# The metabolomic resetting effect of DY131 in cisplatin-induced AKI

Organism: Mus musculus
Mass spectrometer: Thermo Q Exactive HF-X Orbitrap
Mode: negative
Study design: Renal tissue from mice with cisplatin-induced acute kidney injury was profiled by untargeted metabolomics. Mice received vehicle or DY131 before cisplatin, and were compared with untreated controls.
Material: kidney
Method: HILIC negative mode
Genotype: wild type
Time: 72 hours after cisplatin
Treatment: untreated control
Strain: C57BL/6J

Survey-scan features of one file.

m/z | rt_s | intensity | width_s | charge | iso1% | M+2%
205.034 | 588 | 1.9e4 | 62 | - | - | -
347.039 | 588 | 1.3e4 | 6 | - | - | -
163.024 | 589 | 2.7e4 | 38 | - | - | -
305.000 | 589 | 2.2e4 | 39 | - | - | -
153.029 | 589 | 1.7e4 | 30 | - | - | -
176.034 | 590 | 3.0e4 | 53 | - | - | -
202.026 | 590 | 1.2e4 | 8 | - | - | -
218.006 | 591 | 2.0e4 | 27 | - | - | -
104.034 | 592 | 1.4e4 | 26 | - | - | -
82.953 | 593 | 1.3e5 | 89 | - | - | -
444.905 | 593 | 9.2e3 | 7 | - | - | -
116.927 | 593 | 2.3e5 | 62 | - | - | -
340.930 | 593 | 5.2e4 | 25 | - | - | -
143.070 | 594 | 6.4e4 | 205 | - | - | -
128.900 | 594 | 2.3e4 | 60 | - | - | -
313.930 | 594 | 2.1e4 | 11 | - | - | -
169.086 | 594 | 1.7e4 | 31 | - | - | -
195.905 | 595 | 1.2e5 | 61 | - | - | -
84.950 | 595 | 5.2e4 | 36 | - | - | -
237.091 | 595 | 3.3e4 | 64 | - | - | -
199.133 | 595 | 1.6e4 | 31 | - | - | -
350.860 | 595 | 1.2e4 | 6 | - | - | -
272.883 | 596 | 1.0e5 | 29 | - | - | -
192.910 | 596 | 4.1e4 | 57 | - | - | -
207.011 | 596 | 2.6e4 | 41 | - | - | -
276.931 | 596 | 1.5e4 | 19 | - | - | -
310.174 | 596 | 1.5e4 | 52 | - | - | -
170.081 | 596 | 1.4e4 | 33 | - | - | -
252.924 | 597 | 2.1e5 | 63 | - | - | -
124.039 | 597 | 1.4e5 | 157 | - | - | -
312.171 | 597 | 4.1e4 | 54 | - | - | -
123.055 | 597 | 2.9e4 | 44 | - | - | -
175.946 | 597 | 2.8e4 | 9 | - | - | -
167.982 | 597 | 2.0e4 | 58 | - | - | -
166.983 | 598 | 1.7e5 | 66 | - | - | -
234.913 | 598 | 1.5e5 | 64 | - | - | -
232.924 | 598 | 1.0e5 | 29 | - | - | -
330.901 | 598 | 4.8e4 | 36 | - | - | -
227.004 | 598 | 4.8e4 | 38 | - | - | -
80.916 | 598 | 4.0e4 | 51 | - | - | -
